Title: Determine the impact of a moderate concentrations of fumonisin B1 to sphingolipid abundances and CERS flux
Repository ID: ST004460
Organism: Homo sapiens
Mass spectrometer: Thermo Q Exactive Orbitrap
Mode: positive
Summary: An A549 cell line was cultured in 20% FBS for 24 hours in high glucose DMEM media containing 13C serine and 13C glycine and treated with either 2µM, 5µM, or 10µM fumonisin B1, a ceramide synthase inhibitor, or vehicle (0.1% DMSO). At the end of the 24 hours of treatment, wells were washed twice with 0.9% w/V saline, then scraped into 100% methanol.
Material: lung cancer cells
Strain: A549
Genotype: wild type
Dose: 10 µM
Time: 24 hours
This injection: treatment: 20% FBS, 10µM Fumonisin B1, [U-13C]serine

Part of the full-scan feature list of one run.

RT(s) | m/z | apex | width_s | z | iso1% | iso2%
890 | 652.661 | 3.0e5 | 6 | - | - | -
890 | 653.664 | 2.6e5 | 6 | - | - | -
890 | 578.523 | 1.9e5 | 28 | - | - | -
890 | 1004.865 | 6.2e5 | 71 | - | - | -
890 | 946.727 | 3.4e5 | 9 | 1 | 66 | -
890 | 673.574 | 2.8e5 | 8 | 1 | 44 | -
890 | 676.649 | 2.1e5 | 5 | 1 | 47 | -
890 | 901.734 | 1.6e5 | 11 | - | - | -
890 | 696.688 | 1.5e5 | 7 | - | - | -
891 | 668.619 | 4.2e5 | 9 | 1 | 46 | -
892 | 577.519 | 4.6e5 | 27 | - | - | -
892 | 633.582 | 2.7e5 | 10 | - | - | -
892 | 863.692 | 1.3e6 | 12 | 1 | 69 | 22
892 | 885.674 | 1.3e6 | 10 | 1 | 57 | 26
892 | 579.535 | 3.7e5 | 30 | 1 | 45 | -
892 | 921.313 | 3.6e5 | 5 | 1 | 69 | 45
892 | 920.312 | 3.6e5 | 5 | - | - | -
892 | 2259.612 | 3.3e5 | 14 | - | - | -
892 | 1006.872 | 2.0e5 | 62 | - | - | -
892 | 1406.998 | 1.9e5 | 8 | - | - | -
892 | 882.688 | 1.9e5 | 7 | - | - | -
892 | 901.648 | 1.6e5 | 12 | - | - | -
893 | 1404.993 | 5.1e5 | 8 | - | - | -
893 | 1410.951 | 2.0e5 | 9 | 1 | 59 | -
894 | 1405.996 | 4.1e5 | 9 | - | - | -
894 | 953.838 | 4.0e5 | 46 | - | - | -
894 | 825.774 | 2.8e5 | 18 | - | - | -
894 | 1409.948 | 2.4e5 | 10 | - | - | -
894 | 678.667 | 2.2e5 | 6 | 1 | 38 | -
894 | 370.355 | 2.0e5 | 15 | - | - | -
894 | 1467.008 | 1.8e5 | 12 | - | - | -
894 | 1387.966 | 1.8e5 | 8 | 1 | 70 | -
895 | 1664.460 | 1.7e5 | 6 | 1 | 161 | -
895 | 461.472 | 1.7e5 | 7 | - | - | -
895 | 984.897 | 2.2e5 | 120 | 1 | 67 | -
896 | 688.603 | 8.6e5 | 11 | - | - | -
896 | 693.558 | 3.9e5 | 12 | - | - | -
896 | 1446.017 | 2.3e5 | 9 | 1 | 35 | -
896 | 1468.011 | 1.7e5 | 8 | 1 | 71 | -
896 | 899.748 | 1.3e5 | 10 | - | - | -
897 | 1426.985 | 4.2e5 | 8 | 1 | 53 | 22
897 | 1469.945 | 2.8e5 | 9 | 1 | 83 | 64
898 | 1447.964 | 8.7e5 | 9 | 1 | 81 | 44
898 | 694.562 | 2.2e5 | 12 | 1 | 24 | -
898 | 666.667 | 2.2e5 | 6 | 1 | 44 | -
898 | 824.771 | 4.8e5 | 18 | - | - | -
899 | 689.607 | 4.8e5 | 11 | - | - | -
899 | 799.679 | 3.8e5 | 14 | - | - | -
899 | 648.657 | 3.2e5 | 6 | 1 | 40 | -
899 | 699.590 | 1.6e5 | 8 | 1 | 43 | -
899 | 688.649 | 1.5e5 | 5 | 1 | 41 | -
899 | 1425.981 | 3.8e5 | 9 | - | - | -
899 | 694.635 | 2.6e5 | 9 | 1 | 47 | -
899 | 944.709 | 2.5e5 | 9 | 1 | 67 | -
900 | 659.598 | 1.5e5 | 8 | - | - | -
900 | 873.695 | 3.9e5 | 11 | 1 | 69 | -
900 | 523.473 | 1.6e5 | 15 | 1 | 41 | -
901 | 870.746 | 5.5e5 | 11 | 1 | 21 | -
901 | 822.828 | 1.5e5 | 10 | 1 | 57 | -
902 | 860.712 | 3.1e5 | 12 | 1 | 56 | -
902 | 800.683 | 2.0e5 | 14 | - | - | -
902 | 889.668 | 1.4e5 | 9 | - | - | -
904 | 949.746 | 1.6e5 | 13 | - | - | -
905 | 1392.993 | 1.0e6 | 8 | 1 | 84 | 39
905 | 1397.949 | 5.1e5 | 8 | 1 | 87 | 37
906 | 1431.009 | 3.9e5 | 9 | 1 | 89 | 45
906 | 1375.966 | 3.0e5 | 8 | 1 | 97 | 38
906 | 948.743 | 2.9e5 | 12 | - | - | -
906 | 1436.968 | 1.9e5 | 8 | 1 | 47 | -
906 | 1419.931 | 1.8e5 | 8 | 1 | 89 | -
906 | 925.746 | 1.4e5 | 20 | - | - | -
907 | 1435.964 | 2.1e5 | 10 | - | - | -
913 | 820.849 | 1.7e5 | 7 | 1 | 60 | -
913 | 1469.024 | 6.5e5 | 9 | 1 | 95 | 49
913 | 886.727 | 5.4e5 | 12 | 1 | 56 | -
914 | 1473.980 | 3.0e5 | 9 | 1 | 89 | 51
914 | 1035.916 | 2.9e5 | 59 | - | - | -
914 | 856.716 | 1.7e5 | 10 | - | - | -
914 | 1425.970 | 1.0e6 | 10 | - | - | -
914 | 1446.949 | 7.0e5 | 10 | - | - | -
915 | 575.504 | 3.8e5 | 10 | 1 | 47 | -
915 | 1468.931 | 3.2e5 | 11 | - | - | -
915 | 810.792 | 2.7e5 | 23 | - | - | -
915 | 1440.939 | 1.5e5 | 10 | 1 | 62 | 36
916 | 1401.982 | 1.4e6 | 10 | 1 | 84 | 39
916 | 995.791 | 2.7e5 | 18 | - | - | -
916 | 1445.945 | 7.8e5 | 11 | - | - | -
917 | 1426.973 | 3.8e5 | 9 | 1 | 27 | -
917 | 1439.934 | 1.9e5 | 10 | - | - | -
917 | 811.795 | 1.8e5 | 22 | 1 | 35 | -
917 | 1469.937 | 1.5e5 | 12 | - | - | -
917 | 1467.927 | 3.6e5 | 11 | - | - | -
917 | 537.525 | 2.1e5 | 17 | - | - | -
919 | 699.596 | 9.3e5 | 6 | 1 | 45 | 12
919 | 1034.912 | 4.2e5 | 55 | - | - | -
919 | 782.724 | 2.4e5 | 20 | - | - | -
919 | 721.578 | 1.8e5 | 6 | 1 | 42 | -
920 | 952.835 | 5.6e5 | 49 | - | - | -
920 | 912.743 | 2.2e5 | 13 | 1 | 61 | -
920 | 1458.027 | 1.8e5 | 9 | - | - | -
924 | 907.853 | 8.0e5 | 36 | 1 | 30 | -
924 | 1457.025 | 2.2e5 | 8 | - | - | -
924 | 866.818 | 2.1e5 | 24 | - | - | -
924 | 732.618 | 2.0e5 | 6 | 1 | 54 | -
924 | 1036.924 | 1.5e5 | 104 | 1 | 60 | -
925 | 757.684 | 1.5e5 | 25 | - | - | -
925 | 744.593 | 1.4e5 | 7 | - | - | -
925 | 648.598 | 1.6e5 | 18 | - | - | -
927 | 946.877 | 2.0e5 | 25 | - | - | -
927 | 752.729 | 2.1e5 | 24 | 1 | 53 | -
928 | 1722.468 | 1.9e5 | 24 | - | - | -
929 | 662.672 | 5.1e5 | 7 | 1 | 42 | -
929 | 1473.969 | 4.2e5 | 11 | - | - | -
929 | 1465.951 | 2.1e5 | 12 | - | - | -
930 | 680.683 | 3.6e5 | 6 | 1 | 44 | -
930 | 702.665 | 2.5e5 | 6 | - | - | -
930 | 660.665 | 1.7e5 | 7 | - | - | -
930 | 1551.901 | 1.3e5 | 9 | 1 | 89 | 49
930 | 549.488 | 3.5e5 | 19 | 1 | 39 | -
930 | 678.676 | 1.4e5 | 7 | - | - | -
931 | 1427.997 | 1.5e6 | 10 | 1 | 88 | 41
931 | 899.711 | 1.0e6 | 13 | 1 | 66 | 21
931 | 1471.961 | 8.6e5 | 11 | 1 | 87 | -
931 | 1494.946 | 3.7e5 | 10 | 1 | 54 | 27
931 | 973.726 | 3.3e5 | 12 | 1 | 66 | -
931 | 1466.954 | 1.9e5 | 9 | 1 | 56 | -
931 | 636.666 | 1.6e5 | 6 | - | - | -
931 | 1487.933 | 1.4e5 | 8 | 1 | 74 | -
931 | 661.669 | 1.4e5 | 6 | - | - | -
931 | 1412.967 | 1.3e5 | 9 | - | - | -
932 | 844.739 | 5.6e5 | 13 | - | - | -
932 | 915.685 | 2.8e5 | 15 | - | - | -
932 | 1407.008 | 2.5e5 | 9 | 1 | 85 | 56
932 | 665.607 | 2.0e5 | 13 | - | - | -
932 | 1724.467 | 1.4e5 | 19 | - | - | -
932 | 601.519 | 2.5e5 | 10 | - | - | -
932 | 1495.038 | 2.1e5 | 8 | 1 | 79 | -
933 | 825.695 | 4.5e5 | 34 | - | - | -
933 | 1493.943 | 3.7e5 | 12 | - | - | -
933 | 989.700 | 1.4e5 | 12 | - | - | -
933 | 684.614 | 6.3e5 | 8 | - | - | -
933 | 897.765 | 3.3e5 | 14 | - | - | -
933 | 584.561 | 3.1e5 | 7 | 1 | 46 | -
933 | 867.821 | 1.4e5 | 28 | - | - | -
934 | 916.688 | 1.8e5 | 13 | - | - | -
934 | 669.558 | 1.8e5 | 14 | 1 | 60 | -
934 | 665.570 | 1.5e5 | 18 | - | - | -
934 | 664.603 | 3.5e5 | 13 | - | - | -
934 | 1739.480 | 2.3e5 | 6 | 1 | 109 | 105
935 | 858.696 | 3.5e5 | 8 | 1 | 61 | 86
935 | 826.698 | 2.5e5 | 31 | - | - | -
935 | 897.713 | 2.1e5 | 12 | - | - | -
935 | 492.427 | 1.7e5 | 272 | - | - | -
935 | 878.757 | 1.6e5 | 6 | 2 | 110 | -
935 | 1721.469 | 1.6e5 | 21 | - | - | -
935 | 685.617 | 2.9e5 | 9 | 1 | 23 | -
935 | 941.805 | 1.5e5 | 8 | 1 | 64 | -
935 | 861.705 | 1.4e5 | 8 | - | - | -
936 | 896.709 | 3.7e5 | 12 | - | - | -
937 | 1723.468 | 1.8e5 | 26 | - | - | -
938 | 798.713 | 1.9e5 | 16 | 1 | 52 | -
939 | 1071.586 | 1.5e5 | 5 | 1 | 54 | -
940 | 522.561 | 1.8e5 | 6 | - | - | -
941 | 936.897 | 1.4e5 | 59 | - | - | -
942 | 994.331 | 3.0e5 | 6 | 1 | 76 | 78
942 | 1648.449 | 2.6e5 | 25 | 1 | 86 | 65
942 | 670.635 | 1.8e5 | 7 | - | - | -
943 | 1433.024 | 8.1e5 | 12 | 1 | 84 | -
943 | 635.598 | 1.4e5 | 7 | 1 | 41 | -
943 | 1459.962 | 1.5e5 | 13 | - | - | -
944 | 1437.979 | 3.8e5 | 12 | 1 | 93 | 47
944 | 748.791 | 2.6e5 | 8 | 1 | 52 | -
944 | 1415.997 | 2.2e5 | 11 | 1 | 89 | 44
945 | 731.765 | 2.4e5 | 8 | 1 | 56 | -
945 | 1460.964 | 1.5e5 | 12 | 1 | 42 | -
945 | 1646.449 | 1.3e5 | 26 | 1 | 161 | -
946 | 1435.031 | 3.1e5 | 12 | - | - | -
946 | 898.771 | 1.8e5 | 24 | 1 | 50 | -
946 | 1397.015 | 1.6e5 | 8 | - | - | -
946 | 902.749 | 5.9e5 | 13 | 1 | 24 | -
946 | 922.725 | 5.4e5 | 14 | 1 | 57 | -
946 | 1455.016 | 4.6e5 | 12 | 1 | 51 | -
947 | 1064.803 | 2.2e5 | 11 | - | - | -
947 | 967.821 | 2.1e5 | 9 | - | - | -
947 | 1519.959 | 1.3e5 | 13 | - | - | -
947 | 1479.005 | 1.7e5 | 11 | - | - | -
948 | 1475.995 | 9.8e5 | 12 | 1 | 87 | 48
948 | 1395.008 | 4.0e5 | 9 | 1 | 98 | -
948 | 1063.804 | 1.3e5 | 13 | 2 | 142 | -
948 | 1454.014 | 4.9e5 | 12 | - | - | -
948 | 1497.977 | 3.2e5 | 13 | 1 | 100 | 58
948 | 1399.964 | 2.1e5 | 8 | 1 | 80 | 43
948 | 1065.303 | 1.8e5 | 10 | 2 | 95 | -
948 | 968.825 | 1.6e5 | 8 | - | - | -
948 | 1377.982 | 1.5e5 | 8 | 1 | 84 | 53
949 | 782.724 | 4.1e5 | 12 | 1 | 57 | -
949 | 696.651 | 4.1e5 | 12 | 1 | 50 | -
949 | 850.787 | 1.6e5 | 24 | - | - | -
950 | 1520.963 | 1.5e5 | 10 | - | - | -
950 | 926.760 | 5.1e5 | 16 | - | - | -
950 | 661.614 | 2.7e5 | 17 | - | - | -
951 | 701.606 | 2.8e5 | 13 | 1 | 42 | -
952 | 724.719 | 1.4e5 | 8 | - | - | -
954 | 910.792 | 6.9e5 | 41 | 1 | 36 | -
954 | 927.762 | 3.3e5 | 16 | - | - | -
954 | 925.763 | 2.8e5 | 31 | - | - | -
954 | 882.756 | 2.1e5 | 13 | 1 | 58 | 21
955 | 906.843 | 1.6e6 | 65 | - | - | -
955 | 987.915 | 4.2e5 | 71 | - | - | -
957 | 956.856 | 3.9e5 | 62 | - | - | -
957 | 1470.947 | 1.5e5 | 9 | - | - | -
958 | 1425.979 | 9.9e5 | 10 | 1 | 92 | 43
958 | 1447.962 | 3.8e5 | 10 | 1 | 94 | -
958 | 1443.016 | 1.5e5 | 10 | - | - | -
959 | 1403.997 | 6.2e5 | 8 | 1 | 79 | 35
959 | 960.808 | 2.1e5 | 35 | - | - | -
959 | 1469.942 | 1.7e5 | 10 | - | - | -
960 | 1459.039 | 5.3e5 | 11 | 1 | 93 | 47
960 | 1442.012 | 1.4e5 | 9 | - | - | -
961 | 909.789 | 1.1e6 | 41 | - | - | -
961 | 955.853 | 1.1e6 | 65 | - | - | -
961 | 999.742 | 2.9e5 | 12 | - | - | -
961 | 875.710 | 2.7e5 | 16 | 1 | 65 | 19
961 | 1463.994 | 2.7e5 | 12 | 1 | 80 | -
963 | 923.780 | 2.4e5 | 29 | - | - | -
964 | 1020.802 | 1.7e5 | 13 | 1 | 60 | -
965 | 925.726 | 5.6e5 | 33 | - | - | -
965 | 941.700 | 1.9e5 | 30 | - | - | -
965 | 727.621 | 3.3e5 | 10 | 1 | 42 | -
966 | 959.805 | 2.2e5 | 44 | - | - | -
966 | 944.771 | 1.2e6 | 13 | 1 | 68 | -
966 | 722.666 | 5.1e5 | 9 | 1 | 59 | -
966 | 926.730 | 3.8e5 | 32 | - | - | -
966 | 687.628 | 2.9e5 | 9 | - | - | -
966 | 1311.174 | 2.1e5 | 9 | - | - | -
966 | 1000.745 | 2.1e5 | 13 | 1 | 47 | -
966 | 606.554 | 2.0e5 | 41 | - | - | -
966 | 949.725 | 1.7e5 | 12 | 1 | 77 | -
966 | 1015.716 | 1.4e5 | 14 | 1 | 72 | -
967 | 619.543 | 5.5e5 | 13 | 1 | 52 | -
967 | 737.555 | 1.3e5 | 13 | - | - | -
967 | 1061.931 | 2.4e5 | 37 | - | - | -
967 | 726.619 | 1.9e5 | 12 | - | - | -
968 | 1312.177 | 1.7e5 | 6 | 1 | 62 | -
968 | 1411.205 | 5.5e5 | 9 | - | - | -
968 | 736.551 | 4.9e5 | 13 | - | - | -
968 | 603.535 | 4.0e5 | 21 | - | - | -
968 | 614.587 | 4.0e5 | 13 | 1 | 49 | -
969 | 992.866 | 1.8e5 | 28 | - | - | -
969 | 1502.009 | 1.7e5 | 13 | 1 | 99 | 65
969 | 950.758 | 1.5e5 | 12 | 1 | 59 | -
969 | 978.849 | 6.8e5 | 30 | 1 | 65 | -
969 | 605.551 | 4.7e5 | 43 | - | - | -
969 | 1497.054 | 4.1e5 | 12 | 1 | 92 | 49
969 | 1062.941 | 2.0e5 | 41 | - | - | -
969 | 927.734 | 1.8e5 | 13 | - | - | -
970 | 986.912 | 5.8e5 | 75 | - | - | -
970 | 1412.208 | 5.4e5 | 8 | 1 | 58 | 27
970 | 1060.928 | 3.1e5 | 38 | - | - | -
970 | 929.837 | 2.5e5 | 18 | - | - | -
970 | 1480.027 | 1.3e5 | 13 | - | - | -
970 | 735.548 | 9.3e5 | 12 | - | - | -
970 | 697.592 | 3.1e5 | 12 | 1 | 51 | -
970 | 1497.965 | 2.0e5 | 13 | - | - | -
971 | 1495.958 | 3.8e5 | 14 | - | - | -
971 | 575.504 | 3.6e5 | 28 | 1 | 46 | -
971 | 909.868 | 2.7e5 | 38 | - | - | -
971 | 604.538 | 1.9e5 | 11 | - | - | -
972 | 1430.012 | 1.4e6 | 13 | 1 | 88 | -
972 | 1455.004 | 3.7e5 | 15 | - | - | -
972 | 1512.363 | 2.4e5 | 10 | 1 | 37 | -
972 | 690.500 | 1.4e5 | 20 | - | - | -
973 | 1510.356 | 3.9e5 | 8 | - | - | -
973 | 1467.965 | 2.0e5 | 13 | 1 | 75 | 47
973 | 1489.947 | 1.5e5 | 12 | 1 | 91 | -
973 | 570.302 | 1.3e5 | 29 | - | - | -
973 | 1496.961 | 3.7e5 | 13 | - | - | -
973 | 928.833 | 3.4e5 | 23 | - | - | -
974 | 1473.976 | 8.0e5 | 13 | 1 | 91 | -
974 | 924.786 | 1.7e5 | 20 | - | - | -
974 | 1515.311 | 1.6e5 | 8 | 1 | 107 | 76
974 | 983.884 | 1.3e5 | 29 | - | - | -
974 | 1511.359 | 3.6e5 | 9 | - | - | -
974 | 844.784 | 1.8e5 | 14 | - | - | -
974 | 854.797 | 1.7e5 | 10 | - | - | -
974 | 1456.005 | 1.5e5 | 5 | - | - | -
975 | 1409.023 | 1.3e5 | 9 | 1 | 100 | -
976 | 1014.944 | 2.2e5 | 63 | - | - | -
976 | 556.535 | 1.4e6 | 12 | 1 | 40 | 8
976 | 835.703 | 5.9e5 | 10 | - | - | -
976 | 843.781 | 4.0e5 | 10 | - | - | -
976 | 1609.508 | 3.8e5 | 8 | 1 | 109 | 64
976 | 1615.467 | 1.7e5 | 9 | 1 | 80 | -
976 | 841.801 | 1.4e5 | 11 | - | - | -
976 | 539.497 | 1.3e5 | 12 | - | - | -
976 | 792.568 | 1.3e5 | 4 | - | - | -
977 | 1010.912 | 1.4e5 | 85 | - | - | -
977 | 812.765 | 1.3e6 | 11 | - | - | -
977 | 908.865 | 3.6e5 | 24 | - | - | -
977 | 1015.947 | 1.5e5 | 60 | - | - | -
978 | 834.700 | 9.3e5 | 12 | - | - | -
978 | 836.706 | 1.5e5 | 12 | - | - | -
978 | 817.720 | 2.0e5 | 11 | - | - | -
978 | 1614.464 | 1.7e5 | 8 | - | - | -
979 | 851.710 | 3.1e5 | 47 | - | - | -
979 | 1813.498 | 1.9e5 | 6 | 1 | 119 | 100
979 | 563.540 | 1.8e5 | 34 | 1 | 57 | -
979 | 344.225 | 1.3e5 | 234 | - | - | -
980 | 748.697 | 2.6e5 | 23 | 1 | 65 | -
980 | 357.147 | 1.8e5 | 146 | - | - | -
980 | 833.724 | 1.5e5 | 5 | - | - | -
980 | 808.740 | 5.8e5 | 20 | 1 | 62 | -
980 | 325.126 | 3.4e5 | 55 | - | - | -
980 | 882.755 | 3.0e5 | 12 | 1 | 58 | -
980 | 915.763 | 2.3e5 | 9 | 2 | 109 | -
981 | 729.677 | 1.6e5 | 6 | 1 | 62 | -
981 | 852.714 | 1.8e5 | 35 | - | - | -
987 | 397.147 | 1.4e5 | 49 | - | - | -
988 | 836.807 | 5.0e5 | 37 | - | - | -
988 | 1500.996 | 3.3e5 | 12 | - | - | -
988 | 1431.390 | 1.9e5 | 12 | - | - | -
988 | 841.762 | 1.7e5 | 37 | - | - | -
989 | 1479.014 | 9.6e5 | 13 | - | - | -
989 | 1458.035 | 2.6e5 | 11 | - | - | -
989 | 1440.997 | 1.4e5 | 9 | - | - | -
989 | 1429.390 | 6.4e5 | 12 | - | - | -
989 | 1499.992 | 3.8e5 | 13 | - | - | -
990 | 1521.975 | 2.2e5 | 12 | - | - | -
991 | 1480.017 | 4.8e5 | 12 | 1 | 37 | 10
991 | 1439.995 | 1.7e5 | 9 | - | - | -
991 | 1456.029 | 5.6e5 | 12 | 1 | 92 | -
991 | 1435.040 | 2.8e5 | 10 | 1 | 80 | 42
992 | 1424.393 | 1.3e6 | 12 | - | - | -
992 | 1478.011 | 1.1e6 | 12 | - | - | -
992 | 837.811 | 3.0e5 | 33 | - | - | -
992 | 1501.999 | 2.1e5 | 13 | - | - | -
992 | 1522.978 | 1.9e5 | 12 | - | - | -
992 | 1428.391 | 1.1e6 | 11 | - | - | -
992 | 932.864 | 7.2e5 | 63 | - | - | -
992 | 898.777 | 6.5e5 | 17 | 1 | 27 | -
992 | 901.727 | 4.3e5 | 20 | - | - | -
992 | 975.742 | 4.1e5 | 14 | 1 | 71 | -
992 | 1430.389 | 3.8e5 | 11 | - | - | -
992 | 991.716 | 1.5e5 | 15 | 1 | 63 | -
993 | 1006.879 | 1.4e5 | 65 | 1 | 72 | -
994 | 1277.261 | 2.3e5 | 9 | 1 | 101 | 48
994 | 902.730 | 3.0e5 | 17 | - | - | -
994 | 668.576 | 2.1e5 | 10 | - | - | -
994 | 867.821 | 2.0e5 | 20 | - | - | -
994 | 1283.220 | 1.3e5 | 8 | 1 | 49 | -
995 | 933.869 | 4.7e5 | 59 | - | - | -
996 | 866.818 | 3.0e5 | 24 | - | - | -
996 | 910.823 | 1.8e5 | 24 | - | - | -
996 | 1282.217 | 1.3e5 | 9 | - | - | -
998 | 1270.218 | 2.5e5 | 9 | 1 | 94 | 42
1000 | 1068.350 | 1.9e5 | 7 | 1 | 83 | 88
1000 | 877.807 | 1.9e5 | 18 | - | - | -
1002 | 642.610 | 2.1e5 | 14 | - | - | -
1002 | 371.358 | 2.0e5 | 20 | - | - | -
1002 | 893.837 | 1.5e5 | 42 | - | - | -
1002 | 876.803 | 2.2e5 | 20 | - | - | -
1002 | 1264.177 | 2.0e5 | 10 | 1 | 54 | -
1002 | 1268.129 | 1.4e5 | 7 | 1 | 77 | 40
1003 | 1466.011 | 1.9e5 | 13 | 1 | 86 | -
1003 | 661.532 | 1.7e5 | 13 | - | - | -
1004 | 1263.173 | 2.1e5 | 8 | - | - | -
1004 | 1461.056 | 3.4e5 | 17 | 1 | 92 | -
1005 | 370.355 | 1.4e6 | 20 | - | - | -
1006 | 1463.062 | 1.7e5 | 13 | - | - | -
1007 | 969.837 | 2.4e5 | 10 | 1 | 57 | 28
1008 | 1313.190 | 1.6e5 | 9 | 1 | 102 | -
1008 | 1799.486 | 1.5e5 | 27 | - | - | -
1008 | 1796.488 | 2.1e5 | 31 | - | - | -
1010 | 1471.959 | 2.0e5 | 9 | - | - | -
1010 | 963.916 | 1.5e5 | 65 | - | - | -
1011 | 1450.980 | 3.3e5 | 9 | - | - | -
1011 | 1426.049 | 3.0e5 | 8 | - | - | -
1011 | 1427.995 | 9.8e5 | 9 | 1 | 90 | 40
1012 | 1406.013 | 6.0e5 | 8 | 1 | 77 | 37
1012 | 712.645 | 4.1e5 | 8 | 1 | 44 | 15
1012 | 902.758 | 3.1e5 | 15 | 1 | 56 | 26
1012 | 1099.617 | 2.8e5 | 7 | 1 | 63 | 24
1012 | 577.519 | 2.4e5 | 13 | 1 | 42 | -
1012 | 1030.881 | 1.9e5 | 60 | - | - | -
1012 | 1116.643 | 1.7e5 | 8 | 1 | 58 | -
1012 | 1449.977 | 4.0e5 | 9 | - | - | -
1012 | 962.912 | 2.2e5 | 54 | - | - | -
1012 | 1499.071 | 2.2e5 | 16 | - | - | -
1012 | 935.807 | 2.1e5 | 43 | 1 | 73 | -
1012 | 1797.487 | 2.1e5 | 32 | 1 | 78 | -
1012 | 1795.489 | 2.0e5 | 26 | - | - | -
1013 | 1472.962 | 1.7e5 | 8 | 1 | 55 | -
1013 | 1451.985 | 1.4e5 | 9 | 1 | 40 | -
1013 | 1004.865 | 3.6e5 | 35 | - | - | -
1013 | 956.856 | 1.3e5 | 29 | - | - | -
1014 | 1576.430 | 4.0e5 | 16 | - | - | -
1014 | 711.548 | 2.6e5 | 13 | 1 | 55 | -
1014 | 612.593 | 1.7e5 | 7 | - | - | -
1014 | 1031.884 | 1.5e5 | 69 | - | - | -
1015 | 909.774 | 5.7e5 | 16 | - | - | -
